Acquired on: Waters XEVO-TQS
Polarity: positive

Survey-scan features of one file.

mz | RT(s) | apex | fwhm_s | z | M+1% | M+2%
506.293 | 855 | 3.4e5 | 35 | - | - | -
119.894 | 858 | 7.3e5 | 38 | - | - | -
118.613 | 858 | 4.0e5 | 22 | - | - | -
119.062 | 858 | 4.0e5 | 38 | - | - | -
395.820 | 858 | 3.9e5 | 25 | - | - | -
506.933 | 858 | 3.4e5 | 28 | - | - | -
191.067 | 862 | 1.8e6 | 16 | - | - | -
493.171 | 862 | 1.4e6 | 25 | - | - | -
148.696 | 862 | 1.2e6 | 19 | - | - | -
432.047 | 862 | 1.1e6 | 13 | - | - | -
231.327 | 862 | 1.0e6 | 13 | - | - | -
358.953 | 862 | 1.0e6 | 28 | - | - | -
492.019 | 862 | 9.5e5 | 25 | - | - | -
434.863 | 862 | 9.0e5 | 19 | - | - | -
190.747 | 862 | 8.7e5 | 28 | - | - | -
396.012 | 862 | 6.1e5 | 25 | - | - | -
396.204 | 862 | 5.3e5 | 22 | - | - | -
118.998 | 862 | 4.5e5 | 16 | - | - | -
180.570 | 862 | 4.3e5 | 28 | - | - | -
506.164 | 862 | 3.1e5 | 25 | - | - | -
395.500 | 865 | 7.4e5 | 22 | - | - | -
119.190 | 865 | 7.3e5 | 16 | - | - | -
394.668 | 868 | 1.7e6 | 16 | - | - | -
231.263 | 868 | 1.0e6 | 57 | - | - | -
422.510 | 868 | 7.6e5 | 19 | - | - | -
490.035 | 868 | 6.6e5 | 25 | - | - | -
157.785 | 868 | 4.4e5 | 22 | - | - | -
492.659 | 871 | 9.6e5 | 41 | - | - | -
140.183 | 871 | 8.1e5 | 28 | - | - | -
395.948 | 871 | 6.7e5 | 19 | - | - | -
166.489 | 871 | 4.8e5 | 16 | - | - | -
422.190 | 874 | 1.4e6 | 47 | - | - | -
199.900 | 874 | 8.8e5 | 38 | - | - | -
395.372 | 874 | 8.7e5 | 60 | - | - | -
422.702 | 874 | 7.1e5 | 13 | - | - | -
395.436 | 874 | 6.7e5 | 73 | - | - | -
199.708 | 874 | 5.5e5 | 28 | - | - | -
423.790 | 874 | 4.8e5 | 25 | - | - | -
359.081 | 874 | 4.0e5 | 54 | - | - | -
149.144 | 877 | 1.6e6 | 13 | - | - | -
421.614 | 877 | 1.4e6 | 35 | - | - | -
139.863 | 877 | 1.3e6 | 28 | - | - | -
190.875 | 877 | 1.0e6 | 28 | - | - | -
394.604 | 877 | 9.6e5 | 22 | - | - | -
157.977 | 877 | 4.3e5 | 16 | - | - | -
421.934 | 881 | 1.9e6 | 16 | - | - | -
167.193 | 881 | 1.2e6 | 19 | - | - | -
422.574 | 881 | 6.2e5 | 32 | - | - | -
429.806 | 881 | 4.7e5 | 44 | - | - | -
423.022 | 884 | 9.3e5 | 13 | - | - | -
191.003 | 884 | 4.9e5 | 16 | - | - | -
421.742 | 887 | 2.2e6 | 68 | - | - | -
395.180 | 890 | 1.7e6 | 52 | - | - | -
395.052 | 890 | 1.7e6 | 35 | - | - | -
422.254 | 890 | 1.5e6 | 32 | - | - | -
531.831 | 893 | 2.2e6 | 16 | - | - | -
149.080 | 893 | 1.3e6 | 51 | - | - | -
166.809 | 893 | 1.3e6 | 54 | - | - | -
394.988 | 893 | 1.2e6 | 51 | - | - | -
395.308 | 893 | 1.1e6 | 51 | - | - | -
423.086 | 893 | 1.0e6 | 22 | - | - | -
358.889 | 896 | 3.7e6 | 13 | - | - | -
487.923 | 896 | 2.8e6 | 9 | - | - | -
422.062 | 896 | 2.8e6 | 64 | - | - | -
250.464 | 896 | 1.8e6 | 42 | - | - | -
449.072 | 896 | 1.6e6 | 25 | - | - | -
385.003 | 896 | 1.6e6 | 16 | - | - | -
394.924 | 896 | 1.1e6 | 70 | - | - | -
167.001 | 900 | 2.1e6 | 38 | - | - | -
251.040 | 900 | 2.0e6 | 68 | - | - | -
250.592 | 900 | 2.0e6 | 77 | - | - | -
252.768 | 900 | 1.8e6 | 33 | - | - | -
359.145 | 900 | 1.8e6 | 25 | - | - | -
139.799 | 900 | 1.7e6 | 36 | - | - | -
167.065 | 900 | 1.7e6 | 38 | - | - | -
395.116 | 900 | 1.5e6 | 38 | - | - | -
148.696 | 903 | 2.3e6 | 16 | - | - | -
148.760 | 903 | 2.2e6 | 19 | - | - | -
252.448 | 903 | 1.7e6 | 39 | - | - | -
394.860 | 903 | 1.5e6 | 28 | - | - | -
138.647 | 903 | 1.4e6 | 28 | - | - | -
391.019 | 906 | 5.0e6 | 22 | - | - | -
391.147 | 906 | 4.5e6 | 16 | - | - | -
391.083 | 906 | 3.2e6 | 19 | - | - | -
390.699 | 906 | 3.1e6 | 13 | - | - | -
181.275 | 906 | 2.5e6 | 68 | - | - | -
148.952 | 906 | 2.3e6 | 32 | - | - | -
253.024 | 906 | 2.1e6 | 68 | - | - | -
252.832 | 906 | 2.0e6 | 74 | - | - | -
147.096 | 906 | 1.7e6 | 36 | - | - | -
161.689 | 909 | 4.6e6 | 33 | - | - | -
346.088 | 909 | 4.5e6 | 16 | - | - | -
181.146 | 909 | 4.5e6 | 42 | - | - | -
346.216 | 909 | 4.3e6 | 30 | - | - | -
346.024 | 909 | 4.1e6 | 16 | - | - | -
345.896 | 909 | 3.9e6 | 16 | - | - | -
348.264 | 909 | 3.1e6 | 16 | - | - | -
346.344 | 909 | 2.9e6 | 19 | - | - | -
250.848 | 909 | 2.8e6 | 49 | - | - | -
337.767 | 909 | 2.6e6 | 39 | - | - | -
